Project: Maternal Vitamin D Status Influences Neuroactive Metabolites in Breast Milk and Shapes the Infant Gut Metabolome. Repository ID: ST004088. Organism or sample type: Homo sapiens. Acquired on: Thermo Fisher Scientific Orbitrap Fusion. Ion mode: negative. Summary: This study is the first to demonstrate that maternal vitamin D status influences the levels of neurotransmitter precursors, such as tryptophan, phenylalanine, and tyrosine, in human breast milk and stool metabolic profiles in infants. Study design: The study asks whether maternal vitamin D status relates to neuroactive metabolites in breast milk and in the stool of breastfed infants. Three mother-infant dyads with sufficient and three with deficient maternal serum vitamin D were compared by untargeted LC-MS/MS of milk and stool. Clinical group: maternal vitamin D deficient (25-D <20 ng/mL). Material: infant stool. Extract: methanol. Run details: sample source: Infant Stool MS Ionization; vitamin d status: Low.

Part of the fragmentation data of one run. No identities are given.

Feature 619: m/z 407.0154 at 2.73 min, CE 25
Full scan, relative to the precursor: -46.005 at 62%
mz         Int.
---------------------
202.0788   1000
199.9415   394
361.0102   156
202.1011   106
240.9682   99
328.0133   72
202.0435   66
202.1078   56
100.9333   44
96.9598    41
241.9753   40
259.9630   37
142.9437   36
186.9334   34
193.9915   30
200.9499   28
330.9998   28
362.0150   27

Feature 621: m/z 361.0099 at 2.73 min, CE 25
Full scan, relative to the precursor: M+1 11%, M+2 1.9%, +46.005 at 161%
mz         Int.
---------------------
202.0788   1000
199.9415   273
202.1012   96
202.0434   74
202.1074   52
240.9678   51
361.0102   35
150.9407   22

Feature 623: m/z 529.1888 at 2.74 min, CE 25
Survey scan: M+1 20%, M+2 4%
mz         Int.
---------------------
202.0788   1000
308.0989   130
87.0084    110
202.1012   107
202.0504   67
202.1075   39
170.0458   32
202.0432   26
202.1135   26
202.0386   22
202.8878   22

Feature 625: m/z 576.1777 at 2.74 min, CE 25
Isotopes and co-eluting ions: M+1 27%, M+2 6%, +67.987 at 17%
mz         Int.
---------------------
202.0788   1000
87.0084    101
202.1011   97
308.0988   87
267.0726   69
202.0499   55
202.0443   55
202.1074   50
170.0456   24
202.1193   22

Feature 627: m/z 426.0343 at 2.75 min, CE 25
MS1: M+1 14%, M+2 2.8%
mz         Int.
---------------------
116.9282   1000
202.0788   795
328.0134   238
117.9283   93
202.1011   82
202.0501   65
308.0991   47
329.0149   45
87.0084    43
100.9334   36
202.0382   33
202.1075   29
202.1135   29
193.9914   27
408.0231   20

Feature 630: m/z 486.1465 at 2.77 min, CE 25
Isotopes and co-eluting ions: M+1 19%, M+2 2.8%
mz         Int.
---------------------
202.0788   1000
308.0990   255
87.0084    214
202.1012   85
170.0458   69
202.0505   60
202.1074   44
177.0405   29
202.8873   26
202.1140   23

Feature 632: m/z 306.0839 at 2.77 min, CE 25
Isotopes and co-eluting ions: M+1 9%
mz         Int.
---------------------
202.0788   1000
202.1012   96
87.0084    88
202.1074   48
114.0557   46
170.0457   45
202.0386   40
202.1134   35
202.8873   25
202.0426   24
306.0827   20

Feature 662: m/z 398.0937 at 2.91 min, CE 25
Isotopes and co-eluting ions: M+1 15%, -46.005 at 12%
mz         Int.
---------------------
202.0788   1000
87.0084    130
202.1008   80
308.0990   79
202.1080   50
202.0431   43
170.0458   32
202.8880   27
201.0711   21

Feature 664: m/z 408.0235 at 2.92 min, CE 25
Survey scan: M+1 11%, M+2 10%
mz         Int.
---------------------
202.0788   1000
199.9415   218
361.0107   139
328.0132   138
202.1012   93
241.9757   74
240.9683   52
100.9333   52
142.9436   48
200.9485   42
202.1074   39
186.9334   38
362.0153   35
116.9282   35
202.0389   30
202.0428   30
202.1135   27
193.9919   26

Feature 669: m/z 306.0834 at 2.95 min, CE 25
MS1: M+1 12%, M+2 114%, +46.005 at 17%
mz         Int.
---------------------
202.0788   1000
202.1011   96
87.0084    58
202.1075   44
114.0559   26
202.8883   24
98.0609    23
170.0459   23
150.9395   22
202.1128   21

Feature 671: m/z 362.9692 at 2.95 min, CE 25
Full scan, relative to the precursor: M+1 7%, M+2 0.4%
mz         Int.
---------------------
202.0788   1000
168.9893   160
318.9801   133
202.1013   108
202.0501   72
118.9922   45
202.0384   41
202.1136   33
202.8860   30
202.0426   21

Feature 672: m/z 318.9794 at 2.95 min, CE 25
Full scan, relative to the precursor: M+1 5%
mz         Int.
---------------------
202.0788   1000
168.9893   416
318.9795   266
118.9924   187
202.1013   90
202.1074   45
202.1134   36
202.8889   33
